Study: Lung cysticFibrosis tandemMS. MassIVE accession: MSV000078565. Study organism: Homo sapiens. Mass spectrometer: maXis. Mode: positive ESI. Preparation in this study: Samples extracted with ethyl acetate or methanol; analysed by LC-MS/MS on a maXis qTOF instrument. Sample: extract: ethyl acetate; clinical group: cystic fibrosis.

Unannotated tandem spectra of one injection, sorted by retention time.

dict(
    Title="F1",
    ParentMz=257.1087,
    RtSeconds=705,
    masses=np.array([120.988,129.995,167.090,177.119,193.849,206.780,207.089,209.757,240.148,255.093]),
    heights=np.array([584,417,1000,491,472,445,491,482,500,426])
)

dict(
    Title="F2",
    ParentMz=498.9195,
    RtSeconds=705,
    masses=np.array([158.964,226.951,227.960,362.926,430.912,455.311,496.322,497.250,497.288,497.297]),
    heights=np.array([286,1000,73,262,130,86,83,123,87,86])
)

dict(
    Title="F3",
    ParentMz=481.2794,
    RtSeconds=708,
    masses=np.array([107.968,123.120,253.133,271.083,319.752,431.674,439.122,441.292,479.251,479.363]),
    heights=np.array([541,684,520,520,664,633,623,1000,775,531])
)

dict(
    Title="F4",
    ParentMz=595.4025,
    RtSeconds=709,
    masses=np.array([208.991,314.282,332.171,338.345,417.043,465.284,525.283,529.630,560.294,592.361]),
    heights=np.array([410,470,403,552,418,403,1000,485,500,410])
)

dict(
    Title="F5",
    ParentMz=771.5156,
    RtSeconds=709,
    masses=np.array([158.964,184.077,226.952,313.263,430.914,498.899,634.868,768.599,769.508,769.633]),
    heights=np.array([341,467,1000,365,333,377,302,287,267,228])
)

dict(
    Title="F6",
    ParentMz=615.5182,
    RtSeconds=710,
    masses=np.array([95.087,134.072,355.073,435.157,469.297,524.351,538.218,612.186,613.337,613.594]),
    heights=np.array([162,154,221,154,154,160,186,309,1000,160])
)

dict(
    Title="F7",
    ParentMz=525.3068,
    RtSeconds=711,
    masses=np.array([166.132,175.012,227.197,265.959,270.314,288.147,455.755,522.306,523.265,523.334]),
    heights=np.array([542,521,552,521,531,646,614,1000,791,875])
)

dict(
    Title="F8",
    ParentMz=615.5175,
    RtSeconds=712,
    masses=np.array([198.982,221.133,241.098,265.955,356.073,451.210,481.290,547.233,612.203,613.340]),
    heights=np.array([101,113,113,104,103,157,97,97,110,1000])
)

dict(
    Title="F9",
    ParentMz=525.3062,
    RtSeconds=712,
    masses=np.array([226.961,265.963,321.119,333.126,442.187,461.418,463.257,486.972,490.821,522.601]),
    heights=np.array([459,477,477,560,587,477,477,486,523,1000])
)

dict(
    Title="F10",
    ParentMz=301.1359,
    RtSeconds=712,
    masses=np.array([165.075,179.148,220.864,231.140,249.104,256.155,257.098,283.181,299.110,299.213]),
    heights=np.array([661,952,726,774,1000,726,758,742,694,887])
)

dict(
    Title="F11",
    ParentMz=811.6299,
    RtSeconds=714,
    masses=np.array([184.073,226.951,430.929,487.376,498.888,537.902,610.911,743.617,808.566,809.773]),
    heights=np.array([628,615,385,506,660,558,423,1000,513,481])
)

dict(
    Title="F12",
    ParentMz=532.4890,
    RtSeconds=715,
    masses=np.array([170.107,226.952,263.088,284.303,382.306,465.242,486.317,529.325,529.807,530.324]),
    heights=np.array([555,1000,578,622,589,755,555,977,633,945])
)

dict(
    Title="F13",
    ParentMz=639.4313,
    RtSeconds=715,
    masses=np.array([133.086,137.009,163.158,264.265,283.265,331.907,384.195,605.322,609.740,637.392]),
    heights=np.array([441,526,461,651,665,414,434,414,421,1000])
)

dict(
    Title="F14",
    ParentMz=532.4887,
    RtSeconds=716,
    masses=np.array([283.188,291.161,311.197,320.147,363.162,394.232,496.310,529.820,530.332,530.389]),
    heights=np.array([348,348,326,354,483,309,331,882,1000,365])
)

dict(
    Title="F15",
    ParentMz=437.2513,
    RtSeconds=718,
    masses=np.array([228.880,231.091,232.894,235.052,249.078,301.994,369.000,434.203,435.137,435.227]),
    heights=np.array([833,603,564,718,769,577,679,949,692,1000])
)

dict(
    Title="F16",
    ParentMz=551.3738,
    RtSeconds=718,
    masses=np.array([106.107,199.122,226.952,465.256,477.265,481.257,483.269,485.796,548.461,549.374]),
    heights=np.array([473,466,458,527,534,1000,481,527,450,840])
)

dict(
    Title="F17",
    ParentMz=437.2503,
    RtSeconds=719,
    masses=np.array([217.104,234.897,255.143,267.166,315.168,320.161,381.334,385.151,417.279,435.231]),
    heights=np.array([656,1000,609,890,859,687,984,781,828,766])
)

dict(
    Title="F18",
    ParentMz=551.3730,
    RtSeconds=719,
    masses=np.array([200.103,265.965,298.348,481.259,482.266,485.787,515.804,529.810,543.669,549.349]),
    heights=np.array([677,677,968,656,645,688,613,634,785,1000])
)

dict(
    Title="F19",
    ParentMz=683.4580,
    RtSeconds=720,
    masses=np.array([156.083,226.947,401.935,477.131,615.377,615.483,616.498,616.568,681.392,681.957]),
    heights=np.array([401,513,415,441,395,763,427,1000,395,388])
)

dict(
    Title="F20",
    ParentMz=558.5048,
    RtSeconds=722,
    masses=np.array([226.950,243.114,270.972,354.896,373.216,385.366,392.704,516.283,555.301,555.872]),
    heights=np.array([709,651,628,651,790,709,628,616,1000,616])
)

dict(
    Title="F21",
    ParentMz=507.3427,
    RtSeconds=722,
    masses=np.array([247.167,261.133,300.985,371.178,437.236,439.247,459.213,461.381,505.304,505.341]),
    heights=np.array([344,393,344,362,1000,356,626,387,669,497])
)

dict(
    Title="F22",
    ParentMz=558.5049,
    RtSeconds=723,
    masses=np.array([215.086,226.953,345.268,354.909,437.172,456.325,507.833,555.377,556.238,556.430]),
    heights=np.array([911,911,895,955,911,1000,925,955,970,925])
)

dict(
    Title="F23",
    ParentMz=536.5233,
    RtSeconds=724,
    masses=np.array([129.988,197.978,250.251,262.252,263.257,265.961,282.278,500.480,518.492,519.498]),
    heights=np.array([219,266,196,978,377,219,190,199,1000,578])
)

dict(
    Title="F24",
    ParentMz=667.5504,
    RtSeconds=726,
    masses=np.array([226.950,264.267,315.264,342.310,367.912,461.893,498.898,596.387,637.346,664.772]),
    heights=np.array([1000,384,238,258,271,371,463,254,279,238])
)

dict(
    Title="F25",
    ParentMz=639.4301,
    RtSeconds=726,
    masses=np.array([164.919,199.094,283.265,284.263,310.867,436.985,528.456,591.298,636.390,637.396]),
    heights=np.array([635,1000,635,635,776,647,635,718,953,659])
)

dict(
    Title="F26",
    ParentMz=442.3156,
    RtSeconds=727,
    masses=np.array([129.990,149.922,215.089,233.128,283.161,304.973,343.341,399.243,419.224,439.240]),
    heights=np.array([558,538,577,673,538,1000,568,731,538,846])
)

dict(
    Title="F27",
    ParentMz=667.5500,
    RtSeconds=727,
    masses=np.array([191.067,207.209,226.949,251.174,294.169,362.924,430.912,498.890,664.429,665.788]),
    heights=np.array([361,368,864,355,361,619,568,497,1000,387])
)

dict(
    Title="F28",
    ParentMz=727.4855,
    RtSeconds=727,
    masses=np.array([133.072,156.076,177.114,190.141,387.227,589.964,593.259,658.365,687.474,724.618]),
    heights=np.array([758,655,758,655,678,655,839,701,758,1000])
)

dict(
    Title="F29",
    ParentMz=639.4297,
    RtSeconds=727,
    masses=np.array([158.965,248.222,305.152,311.300,435.963,436.985,506.185,543.860,618.650,637.418]),
    heights=np.array([768,671,695,793,695,720,634,683,707,1000])
)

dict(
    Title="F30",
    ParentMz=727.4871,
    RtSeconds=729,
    masses=np.array([165.083,226.955,499.315,524.694,544.013,661.452,667.521,669.381,725.403,725.561]),
    heights=np.array([710,737,723,737,763,1000,921,737,974,934])
)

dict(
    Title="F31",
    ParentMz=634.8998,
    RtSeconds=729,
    masses=np.array([158.963,226.952,264.268,264.970,362.924,405.101,430.914,569.314,632.116,632.889]),
    heights=np.array([670,920,210,210,728,207,1000,330,239,232])
)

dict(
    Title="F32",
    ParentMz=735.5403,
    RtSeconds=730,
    masses=np.array([184.086,217.102,226.951,327.234,465.388,667.527,668.531,669.533,670.610,733.463]),
    heights=np.array([116,127,236,116,147,1000,444,185,280,255])
)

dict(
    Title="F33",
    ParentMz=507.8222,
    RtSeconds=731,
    masses=np.array([177.122,226.948,261.313,306.916,437.237,438.239,442.307,488.066,504.830,505.244]),
    heights=np.array([519,593,510,510,648,1000,500,620,510,704])
)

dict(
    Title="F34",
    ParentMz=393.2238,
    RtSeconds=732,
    masses=np.array([103.041,194.001,230.154,239.846,250.194,325.052,326.269,385.662,391.206,391.245]),
    heights=np.array([546,485,566,475,546,707,697,465,586,1000])
)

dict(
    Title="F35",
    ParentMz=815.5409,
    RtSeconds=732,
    masses=np.array([226.953,281.053,355.065,356.070,601.256,743.620,744.606,812.579,812.802,813.669]),
    heights=np.array([538,380,1000,373,418,506,633,456,456,418])
)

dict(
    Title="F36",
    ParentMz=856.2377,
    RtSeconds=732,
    masses=np.array([226.950,283.053,355.069,357.069,371.099,372.110,373.101,431.092,447.121,854.253]),
    heights=np.array([757,538,671,1000,671,723,832,821,509,468])
)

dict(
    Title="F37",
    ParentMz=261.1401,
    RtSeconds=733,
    masses=np.array([121.099,130.139,202.083,217.139,248.846,259.073,259.112]),
    heights=np.array([688,513,775,638,625,650,1000])
)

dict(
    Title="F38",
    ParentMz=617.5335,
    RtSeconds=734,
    masses=np.array([117.033,243.958,337.270,345.020,349.353,359.254,362.232,469.352,498.887,615.494]),
    heights=np.array([220,197,197,220,197,220,233,202,265,1000])
)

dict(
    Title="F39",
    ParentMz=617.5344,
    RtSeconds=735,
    masses=np.array([191.119,313.337,335.264,452.220,505.016,602.286,609.578,615.328,615.496,615.551]),
    heights=np.array([220,244,228,232,208,212,208,268,1000,336])
)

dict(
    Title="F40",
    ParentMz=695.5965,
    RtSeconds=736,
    masses=np.array([137.137,147.119,313.158,327.231,339.089,616.187,635.081,653.284,693.474,693.542]),
    heights=np.array([276,312,287,488,307,281,337,276,1000,558])
)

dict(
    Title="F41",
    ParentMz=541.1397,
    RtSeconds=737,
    masses=np.array([107.968,175.144,204.028,226.950,265.962,266.279,283.053,458.945,505.112,539.314]),
    heights=np.array([646,781,646,896,969,604,854,781,1000,615])
)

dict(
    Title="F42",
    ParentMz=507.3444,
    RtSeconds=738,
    masses=np.array([239.086,243.114,265.957,303.153,308.214,389.866,436.137,437.234,441.300,505.352]),
    heights=np.array([642,654,630,605,753,630,642,827,864,1000])
)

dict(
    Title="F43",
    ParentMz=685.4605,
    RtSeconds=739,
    masses=np.array([150.048,295.101,347.297,355.082,429.094,430.084,441.162,637.596,683.434,683.656]),
    heights=np.array([51,51,55,54,61,65,55,52,1000,75])
)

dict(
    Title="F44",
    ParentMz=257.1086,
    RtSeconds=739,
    masses=np.array([104.104,137.842,170.920,173.115,181.981,212.126,225.118,239.148,251.751,255.178]),
    heights=np.array([1000,877,785,785,923,800,754,877,723,800])
)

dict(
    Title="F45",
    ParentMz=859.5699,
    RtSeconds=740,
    masses=np.array([135.120,146.991,159.098,200.957,226.955,246.117,405.481,853.573,855.591,856.709]),
    heights=np.array([505,638,514,524,904,657,562,514,1000,610])
)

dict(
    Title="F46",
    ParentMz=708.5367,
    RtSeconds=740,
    masses=np.array([439.207,495.266,496.265,497.270,551.328,552.336,607.389,608.394,663.450,664.453]),
    heights=np.array([382,1000,272,155,525,281,284,150,630,260])
)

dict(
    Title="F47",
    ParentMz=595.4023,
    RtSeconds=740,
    masses=np.array([122.098,155.068,173.081,213.153,258.993,379.208,525.288,550.734,593.360,593.433]),
    heights=np.array([680,598,567,619,629,577,1000,577,877,557])
)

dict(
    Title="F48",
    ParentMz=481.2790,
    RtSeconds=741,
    masses=np.array([166.094,201.993,209.037,275.163,287.145,345.934,350.198,441.295,474.288,478.282]),
    heights=np.array([297,451,515,262,262,257,317,1000,332,277])
)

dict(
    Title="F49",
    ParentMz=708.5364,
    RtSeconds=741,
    masses=np.array([439.199,495.266,551.327,552.327,607.385,641.516,642.513,663.452,664.454,665.460]),
    heights=np.array([322,686,639,131,174,232,138,1000,345,141])
)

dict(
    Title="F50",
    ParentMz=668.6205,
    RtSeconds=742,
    masses=np.array([158.972,159.005,197.973,226.945,362.925,448.260,484.345,537.910,543.836,666.421]),
    heights=np.array([794,781,890,1000,973,794,822,890,1000,808])
)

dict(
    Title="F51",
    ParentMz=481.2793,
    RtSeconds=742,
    masses=np.array([147.123,183.102,294.169,297.073,405.364,427.887,441.295,461.866,479.257,479.445]),
    heights=np.array([586,555,586,535,555,535,1000,748,929,586])
)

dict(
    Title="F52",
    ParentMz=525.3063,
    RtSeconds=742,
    masses=np.array([158.962,321.094,323.190,377.161,437.109,455.303,464.289,479.419,522.596,522.635]),
    heights=np.array([651,711,651,639,844,868,627,699,1000,699])
)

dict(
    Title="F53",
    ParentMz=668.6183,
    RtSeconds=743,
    masses=np.array([122.095,158.968,226.952,294.937,362.923,382.947,441.299,603.551,663.488,666.513]),
    heights=np.array([962,1000,866,543,924,590,581,771,590,619])
)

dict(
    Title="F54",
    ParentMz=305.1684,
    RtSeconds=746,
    masses=np.array([138.087,164.069,172.111,190.124,228.046,231.085,257.056,274.773,303.100,303.143]),
    heights=np.array([269,397,383,376,440,312,305,305,1000,355])
)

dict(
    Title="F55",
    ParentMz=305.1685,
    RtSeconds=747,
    masses=np.array([129.994,146.030,152.087,185.967,222.979,229.063,295.860,299.753,303.103,303.136]),
    heights=np.array([282,205,243,232,212,212,220,212,1000,691])
)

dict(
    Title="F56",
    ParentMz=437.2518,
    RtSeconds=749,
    masses=np.array([129.999,165.019,245.132,271.155,292.363,294.176,299.124,349.153,367.278,398.103]),
    heights=np.array([861,1000,736,778,987,917,917,681,681,820])
)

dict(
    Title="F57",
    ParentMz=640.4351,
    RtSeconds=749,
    masses=np.array([145.130,200.103,243.120,244.125,271.148,401.935,514.309,573.377,593.322,637.507]),
    heights=np.array([792,715,792,754,806,702,715,727,1000,1000])
)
